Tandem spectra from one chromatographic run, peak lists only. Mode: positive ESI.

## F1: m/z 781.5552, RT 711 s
-----
    117.0935[2]
    157.1244[2]
    175.1369[2]
    184.0771[3]
    309.2865[7]
    310.2840[2]
    551.3497[2]
    777.5429[2]
    777.8643[3]
    778.1993[3]
    778.5386[2]
    778.8677[3]
    779.0682[1]
    779.2031[2]
    779.5435[42]
    779.8763[47]
    781.5538[100]
-----

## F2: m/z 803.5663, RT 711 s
-----
    117.0909[2]
    157.1246[5]
    184.0778[5]
    309.2862[8]
    447.3041[2]
    745.8521[2]
    750.1890[2]
    779.5371[3]
    779.8836[5]
    780.2106[4]
    780.5422[3]
    799.8815[2]
    800.5550[4]
    800.8820[3]
    801.0833[3]
    801.5496[4]
    801.8832[5]
    803.5673[100]
-----

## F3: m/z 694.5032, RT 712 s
-----
    117.0952[7]
    157.1270[7]
    309.2852[7]
    389.2613[6]
    409.2766[6]
    671.1326[6]
    671.4645[4]
    676.7996[11]
    677.1350[6]
    677.4611[6]
    691.1357[9]
    691.4738[27]
    691.8060[22]
    692.1436[18]
    692.4800[16]
    692.8124[10]
    692.9671[35]
    694.5073[100]
-----

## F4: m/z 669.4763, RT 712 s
-----
    665.9876[7]
    666.4771[9]
    666.7958[11]
    667.1298[14]
    667.1879[3]
    667.4685[96]
    667.8026[100]
-----

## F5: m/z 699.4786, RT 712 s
-----
    157.1258[6]
    175.1375[11]
    309.2930[11]
    676.8012[23]
    677.1373[19]
    677.4697[10]
    680.8089[6]
    681.9626[6]
    682.2109[8]
    695.8160[53]
    696.0089[17]
    696.1439[69]
    696.4841[57]
    696.8203[42]
    696.9805[7]
    697.1500[17]
    697.4873[10]
    699.4805[100]
-----

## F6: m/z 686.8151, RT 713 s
-----
    115.0784[2]
    117.0919[1]
    175.1370[2]
    309.2872[1]
    331.2173[1]
    380.2559[2]
    389.2599[2]
    409.2802[2]
    438.3001[2]
    447.3027[2]
    467.3179[1]
    496.3407[2]
    505.3458[2]
    525.3589[2]
    679.4734[2]
    684.8016[15]
    685.1347[14]
    686.8158[100]
-----

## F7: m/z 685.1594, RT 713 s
-----
    115.0785[21]
    117.0937[25]
    309.2878[24]
    380.2560[20]
    389.2639[25]
    409.2763[23]
    438.2981[26]
    447.3036[24]
    525.3682[27]
    554.3766[20]
    679.4788[20]
    681.4775[34]
    681.7955[21]
    681.9638[83]
    682.1420[30]
    682.2170[100]
    682.4666[94]
    682.7126[50]
-----

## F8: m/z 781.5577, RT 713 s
-----
    117.0924[2]
    157.1271[3]
    184.0785[2]
    309.2864[6]
    726.1714[2]
    777.8615[3]
    778.2049[3]
    778.5348[4]
    778.8701[3]
    779.0802[2]
    779.1979[2]
    779.5441[38]
    779.8774[49]
    781.5541[100]
-----

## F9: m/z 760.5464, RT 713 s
-----
    101.0638[3]
    117.0943[3]
    157.1269[2]
    164.0139[2]
    186.1301[4]
    309.2890[3]
    310.2907[2]
    701.8314[3]
    734.5034[2]
    735.5003[2]
    756.8699[2]
    757.1937[5]
    757.5325[5]
    757.8505[3]
    758.1874[13]
    758.5233[12]
    758.8569[12]
    760.5477[100]
-----

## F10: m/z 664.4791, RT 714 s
-----
    117.0933[2]
    157.1273[3]
    309.2863[10]
    310.2903[3]
    313.2068[2]
    371.2410[2]
    389.2593[3]
    409.2781[2]
    467.3183[4]
    551.3475[2]
    660.9498[5]
    661.4593[8]
    661.5497[2]
    661.7849[6]
    662.1263[28]
    662.4566[29]
    662.7921[20]
    664.4788[100]
-----

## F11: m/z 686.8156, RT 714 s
-----
    117.0930[2]
    175.1374[2]
    371.2520[1]
    380.2560[2]
    389.2584[2]
    409.2782[1]
    438.2975[1]
    447.3047[2]
    475.2968[1]
    505.3430[1]
    525.3624[1]
    621.4301[2]
    670.8002[2]
    671.1305[2]
    679.4797[2]
    684.8017[13]
    685.1377[13]
    686.8154[100]
-----

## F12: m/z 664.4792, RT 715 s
-----
    81.0349[1]
    115.0788[2]
    117.0942[1]
    157.1260[2]
    309.2844[6]
    310.2918[1]
    313.2013[1]
    660.6954[1]
    660.9532[4]
    661.4495[5]
    661.7900[6]
    662.1264[14]
    662.4601[15]
    662.8007[9]
    664.4788[100]
-----

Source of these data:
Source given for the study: food metagenome
MS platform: maXis
Run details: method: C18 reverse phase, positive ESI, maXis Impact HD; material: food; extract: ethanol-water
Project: GFOP - Food - Plate1-26;28
Keywords: Food, Global FoodOmics, GFOP, Beverage
